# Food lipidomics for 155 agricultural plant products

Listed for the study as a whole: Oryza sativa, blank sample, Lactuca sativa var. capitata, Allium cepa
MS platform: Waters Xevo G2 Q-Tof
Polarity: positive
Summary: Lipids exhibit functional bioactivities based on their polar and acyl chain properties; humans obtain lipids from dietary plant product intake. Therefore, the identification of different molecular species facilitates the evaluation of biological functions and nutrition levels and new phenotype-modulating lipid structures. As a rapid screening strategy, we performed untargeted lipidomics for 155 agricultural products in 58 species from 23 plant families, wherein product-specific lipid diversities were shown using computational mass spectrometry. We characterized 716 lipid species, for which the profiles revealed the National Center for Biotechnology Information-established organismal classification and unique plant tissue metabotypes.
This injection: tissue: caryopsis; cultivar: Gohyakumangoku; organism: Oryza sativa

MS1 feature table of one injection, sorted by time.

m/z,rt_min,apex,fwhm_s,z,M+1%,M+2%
267.120,14.08,6.9e2,7,-,-,-
271.157,14.08,6.8e2,3,-,-,-
227.201,14.08,1.1e3,3,-,-,-
255.126,14.08,1.0e3,2,-,-,-
213.152,14.08,8.9e2,5,-,-,-
111.081,14.08,5.9e2,5,-,-,-
141.093,14.09,8.5e2,5,-,-,-
251.127,14.09,7.8e2,4,-,-,-
304.170,14.09,6.6e2,2,-,-,-
113.061,14.09,8.6e2,2,-,-,-
269.173,14.09,7.3e2,6,-,-,-
362.224,14.09,6.1e2,3,-,-,-
129.098,14.09,1.0e3,2,-,-,-
267.126,14.09,9.7e2,1,-,-,-
167.101,14.10,1.3e3,2,-,-,-
139.075,14.10,1.2e3,3,-,-,-
241.146,14.10,8.0e2,6,-,-,-
209.115,14.10,1.0e3,2,-,-,-
155.109,14.11,1.4e3,14,-,-,-
246.171,14.11,1.1e3,7,-,-,-
239.133,14.11,9.1e2,3,-,-,-
213.110,14.11,7.2e2,2,-,-,-
239.163,14.11,7.1e2,3,-,-,-
213.149,14.11,6.9e2,6,-,-,-
272.196,14.11,6.2e2,2,-,-,-
273.153,14.11,6.2e2,2,-,-,-
288.182,14.11,1.4e3,7,-,-,-
255.157,14.11,1.2e3,3,-,-,-
215.124,14.11,6.5e2,2,-,-,-
253.149,14.12,9.7e2,2,-,-,-
195.123,14.12,6.2e2,8,-,-,-
169.122,14.12,1.2e3,2,-,-,-
218.142,14.12,5.9e2,4,-,-,-
227.205,14.12,9.7e2,1,-,-,-
269.135,14.12,6.9e2,4,-,-,-
213.144,14.12,6.5e2,2,-,-,-
187.130,14.13,6.2e2,2,-,-,-
127.077,14.13,5.9e2,2,-,-,-
260.150,14.13,1.3e3,3,-,-,-
185.081,14.13,1.1e3,3,-,-,-
271.152,14.13,6.4e2,2,-,-,-
209.120,14.14,1.0e3,1,-,-,-
256.152,14.14,6.6e2,2,-,-,-
209.154,14.14,6.4e2,2,-,-,-
199.095,14.15,9.1e2,3,-,-,-
243.121,14.15,7.1e2,6,-,-,-
139.051,14.15,1.2e3,5,-,-,-
211.096,14.15,1.0e3,5,-,-,-
391.280,14.15,8.6e2,5,-,-,-
193.120,14.15,7.2e2,2,-,-,-
253.181,14.15,6.9e2,4,-,-,-
209.117,14.15,9.0e2,2,1,20,-
213.113,14.16,1.4e3,8,-,-,-
170.130,14.16,1.3e3,9,1,21,-
157.088,14.16,1.1e3,3,-,-,-
255.162,14.16,1.5e3,4,-,-,-
239.130,14.16,1.0e3,6,-,-,-
244.159,14.17,8.9e2,4,-,-,-
171.103,14.17,1.1e3,10,-,-,-
279.186,14.17,7.1e2,1,-,-,-
267.153,14.18,7.3e2,2,-,-,-
197.157,14.18,6.9e2,3,-,-,-
151.096,14.18,6.7e2,2,-,-,-
262.164,14.18,6.6e2,3,-,-,-
215.129,14.18,6.5e2,4,-,-,-
182.191,14.18,6.6e2,3,-,-,-
223.136,14.18,6.5e2,1,-,-,-
213.116,14.19,1.1e3,2,-,-,-
274.165,14.19,8.3e2,8,-,-,-
251.129,14.19,7.5e2,2,-,-,-
269.139,14.19,9.7e2,3,-,-,-
318.194,14.19,7.2e2,3,-,-,-
151.112,14.19,6.2e2,1,-,-,-
391.288,14.19,5.9e2,5,-,-,-
244.156,14.20,8.8e2,8,-,-,-
253.145,14.20,8.8e2,4,-,-,-
218.138,14.20,7.6e2,3,-,-,-
179.106,14.20,6.3e2,4,-,-,-
171.149,14.20,1.4e3,6,-,-,-
129.099,14.20,1.2e3,3,-,-,-
246.176,14.20,1.0e3,3,-,-,-
225.116,14.20,8.9e2,4,-,-,-
185.114,14.20,7.1e2,2,-,-,-
167.070,14.20,7.0e2,4,-,-,-
227.096,14.20,6.3e2,2,-,-,-
241.141,14.21,1.1e3,2,-,-,-
271.150,14.21,6.1e2,1,-,-,-
171.103,14.21,1.1e3,9,-,-,-
223.132,14.21,7.8e2,2,-,-,-
183.101,14.22,1.8e3,7,-,-,-
279.158,14.22,1.0e3,3,-,-,-
201.114,14.22,1.1e3,22,-,-,-
283.157,14.22,6.6e2,3,-,-,-
190.957,14.22,1.1e3,7,-,-,-
271.185,14.22,6.1e2,3,-,-,-
149.024,14.23,9.9e2,3,-,-,-
253.139,14.23,8.7e2,2,-,-,-
239.125,14.23,8.3e2,3,-,-,-
187.102,14.23,7.3e2,2,-,-,-
157.085,14.23,1.1e3,9,-,-,-
